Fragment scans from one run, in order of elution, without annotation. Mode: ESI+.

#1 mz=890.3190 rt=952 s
281.036(810),
324.888(442),
340.903(315),
355.057(948),
369.108(537),
371.058(429),
412.989(999),
429.165(665),
445.176(600),
503.150(357),
561.140(613),
635.123(671),
855.802(669),
873.193(302)

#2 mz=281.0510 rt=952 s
73.034(167),
211.237(105),
248.883(136),
265.037(999),
267.121(251)

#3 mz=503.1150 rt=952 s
73.058(448),
147.036(496),
148.998(360),
221.028(128),
280.954(999),
281.266(146),
281.823(40),
298.999(174),
299.320(62),
326.678(62),
327.005(205),
340.996(110),
341.339(101)

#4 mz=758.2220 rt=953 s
149.044(93),
167.055(125),
221.084(97),
225.043(152),
239.095(200),
281.051(151),
299.062(999),
341.018(62),
344.976(66),
355.070(352),
359.029(414),
415.037(342),
429.089(260),
503.108(117)

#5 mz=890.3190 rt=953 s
108.970(262),
111.943(273),
139.117(348),
156.869(456),
159.831(364),
257.991(469),
279.072(470),
299.061(992),
327.371(453),
333.744(445),
355.070(999),
359.030(852),
488.229(448)

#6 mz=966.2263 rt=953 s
354.958(165),
355.981(149),
430.051(167),
489.077(152),
626.733(159),
694.810(157),
712.132(151),
757.998(120),
830.799(250),
846.036(131),
860.182(418),
934.198(999),
950.037(284),
950.494(154)

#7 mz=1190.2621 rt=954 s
758.267(37),
892.038(35),
905.973(57),
906.314(40),
979.097(45),
980.099(313),
994.207(152),
1067.155(98),
1068.169(999),
1068.731(71),
1069.199(59),
1083.287(52),
1084.205(593),
1156.240(59)

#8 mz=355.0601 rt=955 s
91.015(198),
266.997(987),
269.201(97),
285.003(999),
286.010(137),
339.107(103)

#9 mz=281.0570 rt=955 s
73.074(346),
248.798(86),
249.147(290),
264.961(999),
265.271(445),
266.957(134),
267.266(105)

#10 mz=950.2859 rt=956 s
101.858(364),
177.858(777),
223.063(701),
256.085(726),
303.053(641),
413.751(978),
619.456(798),
637.491(814),
861.802(999)

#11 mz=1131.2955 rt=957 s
685.312(44),
759.215(43),
847.504(54),
921.162(167),
935.145(76),
1007.246(63),
1008.282(272),
1008.728(43),
1009.220(999),
1009.911(81),
1010.360(84),
1024.667(56),
1025.272(262),
1097.262(53)

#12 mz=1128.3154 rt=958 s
341.013(332),
354.995(999),
414.971(145),
429.074(998),
503.202(198),
720.962(335),
798.637(163),
986.202(159),
991.782(209),
992.887(233),
1059.714(258),
1060.418(208),
1093.708(199),
1106.354(177)

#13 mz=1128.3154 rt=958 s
157.968(279),
169.897(293),
225.043(517),
227.115(330),
239.094(638),
299.061(999),
355.070(993),
359.029(940),
394.974(389),
457.553(382),
683.892(398),
1117.380(417)

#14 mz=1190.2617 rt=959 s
817.002(40),
831.069(43),
891.097(110),
905.075(107),
979.122(393),
980.007(39),
993.198(148),
1066.422(51),
1067.172(999),
1067.568(57),
1068.107(113),
1082.545(39),
1083.193(738),
1155.277(110)

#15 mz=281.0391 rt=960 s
225.229(118),
264.954(999),
265.838(77),
267.020(292)

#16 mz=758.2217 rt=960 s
149.045(67),
167.055(186),
221.084(106),
225.043(127),
239.095(265),
281.051(139),
285.009(55),
299.062(999),
341.018(62),
355.070(337),
359.028(519),
415.037(394),
429.089(300),
503.108(146)

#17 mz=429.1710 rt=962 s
73.073(756),
91.059(49),
147.067(281),
149.073(431),
206.972(43),
225.098(84),
325.015(320),
341.042(999),
358.933(240)

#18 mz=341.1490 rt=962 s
73.003(999),
91.057(58),
324.994(461)

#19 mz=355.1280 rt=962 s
73.090(999),
91.113(45),
267.033(443),
269.023(70),
285.073(413)

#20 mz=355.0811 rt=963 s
72.980(999),
91.099(56),
266.947(464),
269.043(127),
284.976(301)

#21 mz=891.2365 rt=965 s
429.065(251),
429.959(175),
430.937(182),
595.498(841),
597.552(303),
618.777(188),
636.284(150),
686.847(265),
754.884(381),
822.742(154),
856.748(205),
873.715(999),
874.422(353),
874.779(318)

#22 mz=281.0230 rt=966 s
225.109(80),
248.733(238),
249.130(199),
265.104(999),
267.007(157)

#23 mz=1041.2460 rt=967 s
429.072(220),
431.073(173),
563.021(154),
564.109(174),
565.074(200),
759.014(221),
833.056(223),
847.118(368),
920.357(151),
921.116(594),
935.184(476),
1008.861(225),
1009.250(999),
1025.180(149)

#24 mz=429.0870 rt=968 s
73.060(658),
91.075(57),
147.109(209),
149.068(424),
206.962(32),
225.099(45),
324.995(228),
341.034(999),
358.932(251)

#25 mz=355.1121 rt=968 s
72.973(999),
90.961(45),
267.025(522),
268.990(83),
284.868(229),
285.232(120)

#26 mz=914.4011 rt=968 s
343.056(785),
344.035(614),
344.982(709),
357.080(461),
358.874(565),
431.041(786),
431.351(384),
432.077(498),
433.130(999),
434.140(836),
435.206(882),
709.816(387),
777.796(396),
897.547(606)

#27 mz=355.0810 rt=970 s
73.009(999),
91.280(45),
267.118(336),
285.090(481)

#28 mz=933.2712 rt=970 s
97.964(382),
597.049(782),
704.464(999),
897.413(895)

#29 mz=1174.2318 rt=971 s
832.056(171),
877.916(159),
891.085(166),
892.091(271),
906.141(83),
964.995(127),
966.080(633),
967.091(77),
980.127(479),
1053.072(153),
1054.169(999),
1068.173(453),
1142.236(882),
1158.366(174)

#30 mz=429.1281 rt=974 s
73.042(747),
90.940(78),
147.058(193),
148.973(473),
207.094(44),
224.870(40),
325.052(336),
341.059(999),
358.675(136),
359.043(288)

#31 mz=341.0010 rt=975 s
72.977(999),
91.102(93),
324.988(442)

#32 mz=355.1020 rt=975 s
73.034(999),
266.955(445),
269.219(46),
284.912(160),
285.274(147)

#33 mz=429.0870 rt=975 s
73.031(936),
147.018(213),
147.918(60),
149.021(734),
150.052(125),
225.073(40),
325.006(256),
341.115(999),
342.143(114),
342.960(40),
359.103(114)

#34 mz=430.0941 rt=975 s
72.998(999),
73.979(114),
146.956(139),
149.031(385),
167.087(55),
207.009(71),
325.000(396),
325.939(170),
327.108(54),
340.959(692),
341.906(243),
342.379(57),
358.970(53),
359.866(66)

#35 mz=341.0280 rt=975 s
73.050(999),
73.956(87),
90.982(51),
299.118(36),
324.977(254),
326.005(228)

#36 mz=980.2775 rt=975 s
167.055(245),
221.085(254),
225.043(314),
239.095(524),
299.062(999),
300.062(390),
355.070(670),
356.071(384),
359.029(751),
360.029(376),
415.037(274),
416.037(195),
429.089(332),
430.090(260)

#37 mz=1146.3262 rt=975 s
834.685(115),
845.089(151),
933.262(714),
933.938(161),
1007.331(179),
1007.830(117),
1010.196(125),
1039.315(230),
1044.084(119),
1095.217(999),
1095.620(167),
1111.314(590),
1122.746(152),
1129.054(120)

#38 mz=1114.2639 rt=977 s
341.059(649),
355.123(666),
356.004(729),
415.054(543),
429.065(999),
430.001(938),
461.009(736),
475.067(649),
535.011(703),
610.022(761),
743.998(624),
860.168(592),
906.131(651),
1082.238(902)

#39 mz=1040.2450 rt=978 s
340.960(999),
355.036(887),
356.041(428),
371.119(469),
400.925(446),
401.957(507),
429.074(518),
563.114(907),
564.070(804),
920.236(693),
984.414(463),
1008.114(518),
1008.441(403),
1017.851(929)

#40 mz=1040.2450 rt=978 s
109.892(239),
130.924(349),
135.980(299),
146.194(340),
239.094(397),
299.061(640),
355.069(880),
356.070(721),
359.028(999),
472.706(400),
768.785(469)

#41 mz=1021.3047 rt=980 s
125.894(609),
128.163(703),
266.879(923),
268.971(879),
279.252(849),
411.887(947),
411.918(999)

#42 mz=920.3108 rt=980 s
280.944(483),
281.247(471),
295.022(671),
369.023(999),
369.343(539),
551.551(255),
573.316(227),
715.797(278),
783.858(271),
851.555(246),
873.728(259),
886.040(239),
897.236(245),
903.639(558)

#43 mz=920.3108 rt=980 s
103.910(131),
113.076(146),
113.940(156),
125.940(147),
153.130(176),
167.055(277),
221.084(312),
225.042(407),
239.095(999),
299.061(385),
426.089(221),
434.285(243),
505.439(259),
648.636(266)

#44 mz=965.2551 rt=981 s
413.006(213),
431.146(280),
487.255(200),
505.083(208),
625.017(205),
692.736(533),
693.877(318),
760.780(588),
761.671(196),
828.830(999),
829.878(268),
896.844(299),
941.901(218),
947.431(277)

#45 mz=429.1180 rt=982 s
72.983(859),
91.081(30),
147.069(248),
149.017(469),
206.946(43),
225.022(116),
325.070(393),
341.085(999),
359.061(332)

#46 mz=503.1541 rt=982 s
72.995(274),
147.007(205),
149.055(445),
221.177(161),
281.029(999),
299.051(310),
327.038(400),
341.030(220),
344.972(100),
415.050(91)

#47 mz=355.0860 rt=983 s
72.990(999),
91.103(96),
267.123(206),
267.915(54),
284.879(165),
285.283(174),
339.063(77)

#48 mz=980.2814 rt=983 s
149.045(256),
167.055(116),
221.084(365),
225.043(318),
239.095(412),
281.051(325),
285.010(126),
299.062(999),
341.018(254),
355.070(835),
359.028(784),
415.037(381),
429.089(498),
503.107(109)

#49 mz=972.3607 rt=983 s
132.020(676),
167.048(710),
502.135(847),
527.890(960),
680.412(999)

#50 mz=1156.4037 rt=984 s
340.854(310),
355.048(832),
355.967(510),
372.218(175),
429.073(999),
429.997(326),
445.097(197),
446.173(188),
502.978(416),
504.050(999),
749.939(196),
1097.365(394),
1111.729(211),
1134.129(169)

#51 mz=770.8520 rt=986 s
226.857(84),
362.917(304),
430.936(590),
431.665(42),
498.920(663),
566.842(802),
634.067(86),
634.894(999),
635.492(49),
635.821(41),
702.032(44),
702.912(563),
710.652(52),
753.645(94)

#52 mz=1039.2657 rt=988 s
329.050(247),
355.065(494),
429.173(563),
487.097(265),
489.147(612),
561.325(523),
562.092(712),
563.081(999),
563.427(423),
564.841(231),
733.466(340),
767.900(370),
1007.253(599),
1023.243(314)

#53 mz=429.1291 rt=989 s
73.022(377),
91.045(59),
146.872(44),
148.933(546),
206.952(45),
325.114(102),
340.971(999),
341.273(56),
358.795(214),
359.100(177)

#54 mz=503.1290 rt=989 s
73.009(167),
146.919(149),
148.898(341),
221.005(224),
281.049(999),
299.282(102),
324.746(45),
326.956(443),
341.098(262),
344.812(85),
415.138(55)

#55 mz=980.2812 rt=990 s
149.045(137),
167.055(232),
221.084(184),
225.043(309),
239.095(434),
281.051(157),
285.009(107),
299.062(999),
341.018(93),
344.976(74),
355.070(731),
359.028(805),
415.036(288),
429.088(443)

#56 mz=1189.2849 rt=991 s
355.037(124),
400.894(127),
429.077(112),
536.956(113),
833.016(90),
906.108(88),
907.164(403),
981.029(379),
995.139(328),
1067.547(102),
1068.147(81),
1069.164(771),
1157.261(999),
1167.620(122)

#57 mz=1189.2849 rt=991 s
167.055(353),
225.043(258),
239.094(999),
299.062(649),
339.184(254),
355.070(576),
359.028(405),
410.490(269),
414.853(257),
418.995(386),
429.088(438),
458.423(241),
591.734(243),
628.068(259)

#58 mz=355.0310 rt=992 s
73.022(999),
74.040(41),
90.991(49),
266.979(409),
268.140(65),
269.110(111),
284.929(433)

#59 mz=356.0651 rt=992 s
72.995(999),
74.035(98),
91.048(50),
266.927(380),
267.944(160),
268.979(120),
285.019(309),
286.035(181)

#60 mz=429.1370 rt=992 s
73.095(999),
75.048(45),
91.018(74),
147.011(446),
149.012(476),
324.952(319),
326.088(80),
340.708(30),
341.083(963),
341.736(72),
342.085(245),
358.899(237)

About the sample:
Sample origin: Komagataella phaffii
Acquired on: Orbitrap ID-X
Study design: Lipidomics of the yeast Komagataella phaffii by reverse-phase LC-MS/MS and MSn on an Orbitrap ID-X. The data set serves lipid annotation using MS3 fragmentation; no experimental groups are compared.
Material: yeast cells
Method: reverse phase, positive mode, MSn (MS3) on Orbitrap ID-X
Study: Komagataella phaffii lipids RP IDX
Accession: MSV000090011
